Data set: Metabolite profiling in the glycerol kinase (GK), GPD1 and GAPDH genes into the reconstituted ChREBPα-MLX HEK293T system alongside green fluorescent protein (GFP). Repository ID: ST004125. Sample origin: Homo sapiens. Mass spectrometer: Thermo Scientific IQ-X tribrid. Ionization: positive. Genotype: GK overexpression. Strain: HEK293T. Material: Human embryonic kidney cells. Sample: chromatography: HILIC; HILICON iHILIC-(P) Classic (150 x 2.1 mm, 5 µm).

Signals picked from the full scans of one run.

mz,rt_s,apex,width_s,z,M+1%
110.060,130,8.4e4,11,-,-
208.097,130,8.2e4,12,-,-
168.102,130,7.3e4,8,-,-
195.102,130,6.1e4,9,-,-
230.104,130,5.1e4,44,-,-
214.108,130,5.0e4,27,-,-
158.097,130,4.0e4,48,-,-
134.081,132,5.9e5,6,-,-
189.124,132,5.1e5,6,-,-
286.177,132,4.7e5,6,-,-
296.136,132,3.4e5,5,-,-
139.050,132,3.0e5,5,-,-
291.085,132,2.3e5,5,-,-
235.118,132,2.2e5,5,-,-
188.128,132,2.1e5,6,-,-
227.176,132,1.6e5,5,-,-
344.165,132,1.1e5,9,-,-
143.082,132,7.4e4,6,-,-
162.113,132,6.6e4,6,-,-
84.081,132,4.0e4,23,-,-
142.123,132,3.8e4,9,-,-
215.139,133,6.8e5,6,1,12
160.043,133,5.7e5,8,-,-
163.097,133,5.0e5,5,-,-
219.134,133,3.6e5,5,-,-
316.187,133,3.5e5,8,-,-
357.214,133,3.1e5,6,-,-
274.140,133,2.7e5,5,-,-
233.113,133,1.8e5,5,-,-
154.086,133,1.8e5,9,-,-
312.192,133,1.8e5,9,-,-
366.214,133,1.7e5,6,-,-
234.134,133,1.6e5,8,-,-
226.181,133,1.6e5,9,-,-
260.161,133,1.6e5,8,-,-
300.156,133,1.4e5,8,-,-
161.092,133,1.3e5,5,-,-
330.167,133,1.3e5,6,-,-
103.039,133,1.3e5,8,-,-
397.209,133,1.2e5,5,-,-
269.161,133,1.2e5,5,-,-
218.139,133,5.8e4,8,-,-
105.001,133,5.6e4,8,-,-
195.977,133,4.8e4,6,-,-
268.155,133,4.5e4,11,-,-
238.108,133,4.5e4,9,-,-
242.139,133,4.5e4,14,-,-
240.144,133,4.1e4,6,-,-
460.358,135,3.9e5,6,-,-
190.108,135,3.7e5,104,1,11
170.081,135,2.5e5,6,-,-
288.217,135,2.4e5,5,-,-
185.092,135,1.2e5,6,-,-
156.102,135,1.1e5,6,-,-
360.275,135,9.7e4,6,-,-
343.198,135,9.4e4,6,-,-
272.161,135,7.7e4,8,-,-
286.140,135,6.4e4,9,-,-
169.097,135,5.8e4,17,-,-
148.061,135,4.3e4,9,-,-
247.167,136,4.1e5,9,-,-
125.071,136,3.5e5,11,1,6
226.083,136,1.6e5,8,1,20
234.077,136,1.2e5,103,-,-
156.077,136,8.8e4,14,-,-
250.082,136,7.5e4,60,-,-
436.230,136,7.1e4,13,-,-
298.347,136,5.1e4,9,-,-
188.176,136,4.0e4,25,-,-
99.055,141,2.6e5,66,-,-
132.077,141,1.0e5,28,-,-
187.108,143,7.8e4,22,-,-
120.066,146,2.6e5,67,-,-
207.124,146,2.1e5,83,1,13
194.085,146,1.8e5,38,-,-
250.988,146,1.5e5,26,-,-
402.071,146,9.2e4,20,-,-
509.185,146,9.0e4,20,-,-
176.128,146,5.6e4,22,-,-
74.525,146,5.0e4,20,-,-
314.092,146,4.1e4,20,-,-
298.117,147,8.5e4,17,-,-
298.082,147,7.1e4,16,-,-
298.071,147,3.9e4,9,-,-
100.022,150,1.2e5,17,-,-
123.049,150,9.5e4,9,-,-
123.063,150,7.6e4,11,-,-
96.044,150,5.3e4,22,-,-
124.053,152,1.9e5,11,-,-
286.177,152,1.5e5,22,1,12
327.211,152,6.8e4,22,-,-
233.113,152,6.1e4,22,-,-
74.524,152,5.5e4,20,-,-
300.192,152,3.9e4,14,-,-
123.051,154,1.9e5,11,-,-
80.050,154,8.6e4,13,-,-
97.040,154,3.8e4,30,-,-
161.092,157,5.4e5,14,1,7
123.062,157,1.1e5,14,-,-
298.113,157,1.1e5,19,-,-
